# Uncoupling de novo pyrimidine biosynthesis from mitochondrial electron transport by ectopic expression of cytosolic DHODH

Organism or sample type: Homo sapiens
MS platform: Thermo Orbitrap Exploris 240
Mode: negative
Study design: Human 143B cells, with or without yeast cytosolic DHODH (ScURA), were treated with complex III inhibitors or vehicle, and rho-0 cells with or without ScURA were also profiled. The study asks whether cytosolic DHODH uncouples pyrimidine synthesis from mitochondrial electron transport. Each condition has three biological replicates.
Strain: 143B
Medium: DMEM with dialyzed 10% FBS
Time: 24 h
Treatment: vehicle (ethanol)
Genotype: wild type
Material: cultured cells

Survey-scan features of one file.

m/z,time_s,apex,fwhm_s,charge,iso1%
724.831,806,5.1e5,41,-,-
410.849,806,2.2e5,30,-,-
374.878,810,2.9e5,23,-,-
448.897,810,1.8e5,31,-,-
237.124,811,4.8e5,16,-,-
80.965,811,3.8e5,14,-,-
94.991,811,2.0e5,42,-,-
216.925,811,1.7e5,7,-,-
406.840,811,1.0e5,6,-,-
281.161,812,1.6e5,8,-,-
252.934,812,1.3e5,4,-,-
60.009,813,7.8e5,73,-,-
78.959,813,4.7e5,21,-,-
394.871,813,2.7e5,25,-,-
88.004,813,2.1e5,13,-,-
115.076,813,1.2e5,9,-,-
214.937,814,5.9e5,129,-,-
713.839,815,1.9e5,8,-,-
85.029,816,1.8e5,14,-,-
60.968,816,1.4e5,9,-,-
134.047,816,1.1e5,8,-,-
157.123,817,2.4e5,44,-,-
647.837,817,1.9e5,11,-,-
86.975,819,5.8e5,19,-,-
548.854,819,3.0e5,128,-,-
239.140,819,2.5e5,62,-,-
82.030,819,2.2e5,12,-,-
271.228,819,1.9e5,8,-,-
61.997,821,7.0e5,5,-,-
60.986,821,5.7e5,18,-,-
297.244,821,2.7e5,36,-,-
216.925,821,2.3e5,23,-,-
61.000,822,5.6e5,6,-,-
636.848,822,2.1e5,11,-,-
111.009,822,1.1e5,8,-,-
351.923,823,2.5e5,40,-,-
60.986,824,5.3e5,9,-,-
218.920,824,2.2e5,25,-,-
60.987,826,4.3e5,6,-,-
570.836,827,2.2e5,34,-,-
281.248,827,1.8e5,39,-,-
157.087,827,1.3e5,7,-,-
143.071,827,1.9e5,21,-,-
256.918,827,1.6e5,6,-,-
185.118,828,2.0e5,21,-,-
281.161,828,1.7e5,12,-,-
646.843,828,1.2e5,8,-,-
61.001,829,3.4e5,13,-,-
165.041,829,2.0e5,13,-,-
199.134,830,1.4e5,6,-,-
78.959,831,4.2e5,18,-,-
131.035,831,1.7e5,16,-,-
396.860,831,1.6e5,7,-,-
564.831,831,1.5e5,6,-,-
746.812,832,3.9e5,11,-,-
85.029,832,1.6e5,20,-,-
184.961,834,2.2e5,24,-,-
350.913,835,1.6e5,7,-,-
549.853,835,9.9e4,12,-,-
372.902,836,1.7e6,134,-,-
570.848,836,8.3e5,47,-,-
98.967,836,5.0e5,38,-,-
768.794,838,3.5e5,10,-,-
82.030,838,1.7e5,18,-,-
87.045,839,1.7e5,16,-,-
88.004,840,2.8e5,27,-,-
257.240,840,2.2e5,19,-,-
394.884,841,1.0e6,26,-,-
592.830,841,6.6e5,8,-,-
790.774,841,1.9e5,8,-,-
416.866,842,8.7e5,8,-,-
614.812,842,4.8e5,8,-,-
636.794,842,2.9e5,8,-,-
157.087,842,1.9e5,16,-,-
438.848,843,7.1e5,6,-,-
478.840,843,4.3e5,5,-,-
460.830,843,3.2e5,5,-,-
100.986,844,1.7e6,4,-,-
162.960,844,6.9e5,5,-,-
194.906,844,5.4e5,8,-,-
366.862,844,4.8e5,4,-,-
399.848,844,4.4e5,7,-,-
346.866,844,4.2e5,5,-,-
324.885,844,3.7e5,8,-,-
388.857,844,2.2e5,5,-,-
520.804,844,2.0e5,5,-,-
241.217,844,1.7e5,5,-,-
161.046,844,1.4e5,5,-,-
470.841,845,6.8e5,7,-,-
472.827,845,6.7e5,4,-,-
566.794,845,2.3e5,5,-,-
165.041,845,1.9e5,9,-,-
393.863,846,1.3e6,5,-,-
426.849,846,1.2e6,6,-,-
340.881,846,8.0e5,7,-,-
452.831,846,7.1e5,7,-,-
558.796,846,6.5e5,7,-,-
419.845,846,6.3e5,6,-,-
525.809,846,5.9e5,6,-,-
505.813,846,5.2e5,6,-,-
